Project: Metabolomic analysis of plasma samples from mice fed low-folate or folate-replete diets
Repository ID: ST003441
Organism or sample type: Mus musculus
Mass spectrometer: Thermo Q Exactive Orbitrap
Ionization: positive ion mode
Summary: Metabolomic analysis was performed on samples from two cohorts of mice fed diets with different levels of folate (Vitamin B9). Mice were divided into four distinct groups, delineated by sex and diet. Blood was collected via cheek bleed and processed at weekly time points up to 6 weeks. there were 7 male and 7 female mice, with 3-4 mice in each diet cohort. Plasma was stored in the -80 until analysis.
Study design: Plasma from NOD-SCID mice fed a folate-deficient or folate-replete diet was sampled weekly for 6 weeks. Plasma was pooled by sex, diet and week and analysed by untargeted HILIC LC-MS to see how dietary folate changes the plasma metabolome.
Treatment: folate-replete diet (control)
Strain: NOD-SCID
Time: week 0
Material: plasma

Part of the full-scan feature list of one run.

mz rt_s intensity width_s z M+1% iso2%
212.165 131 7.5e6 6 1 14 -
230.139 131 2.1e6 14 - - -
230.175 131 2.0e6 6 - - -
373.233 131 1.8e6 6 - - -
184.170 131 9.5e5 9 - - -
302.196 132 1.2e8 5 1 16 2
239.149 132 3.8e7 6 1 9 -
198.149 132 2.0e7 6 1 9 -
226.144 132 6.0e6 7 1 9 -
256.175 132 5.2e6 5 - - -
248.222 132 5.0e6 8 1 14 -
216.160 132 4.5e6 6 - - -
341.243 132 3.7e6 6 1 19 -
170.154 132 3.3e6 6 - - -
528.365 132 2.7e6 5 1 22 -
133.086 132 2.4e6 15 - - -
327.227 132 2.1e6 7 - - -
346.222 132 2.0e6 9 1 20 -
267.134 132 1.8e6 6 - - -
222.058 132 1.7e6 6 - - -
209.117 132 1.4e6 6 - - -
542.380 132 1.4e6 5 - - -
462.197 132 1.4e6 3 - - -
153.128 132 1.3e6 6 - - -
359.217 132 1.3e6 5 - - -
135.117 132 1.3e6 6 - - -
245.138 132 1.3e6 3 - - -
177.112 132 1.2e6 14 - - -
240.159 132 1.1e6 5 - - -
180.138 132 9.5e5 5 - - -
827.748 133 1.4e7 11 3 134 -
833.424 133 5.5e6 12 3 123 -
152.143 133 2.3e6 5 - - -
168.138 133 2.1e6 8 - - -
514.349 133 1.9e6 6 1 24 -
244.154 133 1.8e6 8 - - -
196.133 133 1.5e6 7 - - -
402.212 133 1.1e6 6 - - -
412.209 134 1.2e6 15 1 28 -
195.123 137 2.1e7 15 1 8 -
247.167 137 2.9e6 21 1 13 -
160.133 137 1.6e6 13 - - -
142.123 138 1.5e6 18 - - -
835.073 139 1.3e6 16 3 117 -
120.081 139 9.4e5 25 - - -
279.134 140 1.5e6 35 - - -
124.087 142 3.2e6 77 - - -
117.091 142 3.0e6 20 - - -
184.133 144 7.3e6 40 1 12 -
144.982 144 2.7e6 7 - - -
246.206 145 4.3e6 21 1 14 -
156.138 145 2.2e6 40 - - -
138.128 145 1.6e6 38 1 13 -
187.144 145 1.3e6 19 - - -
202.144 146 1.8e6 41 1 14 -
176.038 146 9.7e5 28 - - -
255.065 155 3.0e6 18 1 16 -
125.071 155 2.9e6 20 1 9 -
151.097 157 1.0e7 12 - - -
144.982 157 2.9e6 20 - - -
168.123 157 1.3e6 18 - - -
194.081 162 2.7e6 29 1 13 -
125.071 168 2.5e6 6 - - -
202.180 171 7.7e7 19 1 12 -
170.118 171 6.9e6 6 - - -
124.112 171 1.6e6 5 - - -
218.139 179 2.9e6 26 1 13 -
123.055 180 2.6e7 13 1 7 -
89.060 180 3.5e6 170 - - -
117.091 180 1.9e6 15 - - -
212.128 180 9.5e5 32 1 15 -
142.123 183 1.7e7 8 - - -
154.050 183 1.6e6 14 1 8 -
436.160 184 1.5e6 26 - - -
136.039 184 1.2e6 14 - - -
171.113 185 3.0e6 117 - - -
246.170 186 2.7e6 24 1 13 -
167.093 186 2.0e6 15 - - -
190.050 186 1.1e6 18 1 12 -
112.087 186 1.1e6 134 - - -
153.066 187 6.8e6 11 1 10 3
247.108 187 1.3e6 21 1 18 -
135.081 188 3.3e6 12 1 11 -
152.107 190 3.6e6 27 1 11 -
125.071 191 3.0e6 61 - - -
153.091 192 5.5e6 27 1 10 -
135.081 192 3.2e6 19 1 11 -
118.065 192 1.7e6 30 - - -
189.132 192 1.6e6 27 - - -
142.123 193 2.2e7 21 1 9 -
124.112 193 1.3e7 26 1 10 -
210.110 193 7.4e6 25 1 9 -
73.065 194 3.1e6 30 - - -
125.096 196 6.1e6 28 1 9 -
170.118 197 6.2e7 26 1 10 -
188.128 197 1.6e7 26 - - -
130.086 197 5.0e6 18 1 6 3
148.097 197 2.0e6 14 1 7 -
107.086 197 1.2e6 26 1 12 -
117.091 198 1.9e6 23 - - -
244.154 198 1.1e6 33 1 16 -
140.082 200 1.1e6 15 - - -
73.065 204 2.9e6 65 - - -
116.071 207 2.5e6 26 - - -
134.081 211 5.3e6 16 1 7 -
85.076 212 2.5e6 10 - - -
106.086 212 1.7e6 16 - - -
124.087 215 4.2e6 39 - - -
204.123 217 1.6e6 25 1 10 -
232.154 223 1.1e7 26 1 12 1
158.027 223 1.4e6 20 - - -
128.107 227 3.1e6 6 - - -
156.102 229 1.2e7 6 - - -
117.091 229 1.8e6 22 - - -
168.066 229 1.4e6 14 1 9 -
271.075 229 1.2e6 23 1 12 -
150.055 229 1.1e6 15 1 10 -
209.102 233 1.7e6 31 - - -
117.091 234 1.7e6 7 - - -
110.097 242 1.5e6 14 1 11 -
134.060 243 3.1e6 14 1 10 -
117.091 244 1.7e6 11 - - -
156.102 245 3.0e7 20 1 9 -
128.107 245 1.1e7 20 - - -
174.113 245 1.0e7 20 1 8 -
139.075 245 9.1e6 26 1 9 -
125.071 245 2.7e6 7 - - -
138.091 245 1.5e6 24 1 11 -
110.097 247 1.6e6 12 1 10 -
196.095 248 3.4e6 28 1 11 -
111.081 248 1.5e6 26 - - -
297.144 248 9.8e5 43 1 16 -
171.113 251 2.8e6 11 - - -
139.050 251 2.2e6 5 - - -
124.087 256 3.2e6 24 - - -
431.097 260 1.1e6 29 1 24 -
139.050 261 6.5e6 16 1 6 -
114.055 261 2.6e6 19 1 6 -
124.087 262 2.6e6 7 - - -
171.113 263 2.9e6 18 - - -
126.066 264 9.4e5 22 - - -
217.118 267 9.8e5 28 1 11 -
124.087 270 2.7e6 11 - - -
117.091 270 1.9e6 26 - - -
73.065 272 2.7e6 13 - - -
220.118 273 3.6e6 31 1 11 -
115.070 275 1.8e6 6 - - -
258.170 278 5.5e6 14 1 14 -
117.091 279 1.7e6 10 - - -
218.139 280 1.4e7 25 1 11 1
114.066 281 5.6e7 17 1 5 -
166.073 281 1.1e6 22 1 7 -
117.085 282 2.7e7 17 1 4 -
129.105 285 2.5e6 5 - - -
226.082 288 1.8e6 19 1 11 -
73.065 290 2.7e6 25 - - -
124.087 291 3.0e6 49 - - -
138.055 294 1.8e6 8 - - -
158.118 296 2.8e7 20 1 9 -
121.084 297 3.6e6 8 1 4 -
142.086 297 2.0e6 6 - - -
138.055 298 2.1e6 13 1 8 -
125.060 299 2.2e6 6 - - -
166.086 300 5.8e7 20 1 10 -
120.081 301 5.4e7 20 1 8 -
176.114 301 2.7e7 20 - - -
125.071 301 2.9e6 18 - - -
214.091 301 2.9e6 191 - - -
114.091 301 2.3e6 60 - - -
175.110 301 2.3e6 21 - - -
128.101 301 1.9e6 19 - - -
118.065 301 1.5e6 13 1 11 -
129.105 303 2.6e7 20 - - -
165.076 303 1.5e6 27 - - -
111.081 303 9.7e5 20 - - -
98.071 303 9.7e5 5 - - -
73.065 305 2.5e6 7 - - -
212.095 306 6.5e7 192 1 7 1
117.091 306 1.8e6 37 - - -
73.065 310 2.8e6 7 - - -
120.102 310 1.1e6 12 - - -
835.409 311 1.5e6 36 1 25 -
142.086 312 9.7e6 24 1 7 -
834.092 312 2.3e6 46 - - -
95.060 312 1.2e6 198 - - -
125.060 315 5.8e6 24 1 8 -
114.091 315 2.7e6 53 - - -
160.097 316 1.7e6 26 - - -
146.980 319 2.0e6 193 - - -
833.758 321 3.3e6 50 - - -
828.751 322 3.8e6 54 - - -
112.051 323 4.6e6 16 1 4 10
829.085 323 1.8e6 42 - - -
144.102 324 1.2e7 5 - - -
835.074 324 1.2e6 32 - - -
835.744 324 1.2e6 36 1 13 -
132.102 325 2.9e6 5 - - -
124.087 328 2.6e6 11 - - -
139.119 328 1.2e6 5 - - -
73.065 329 2.4e6 6 - - -
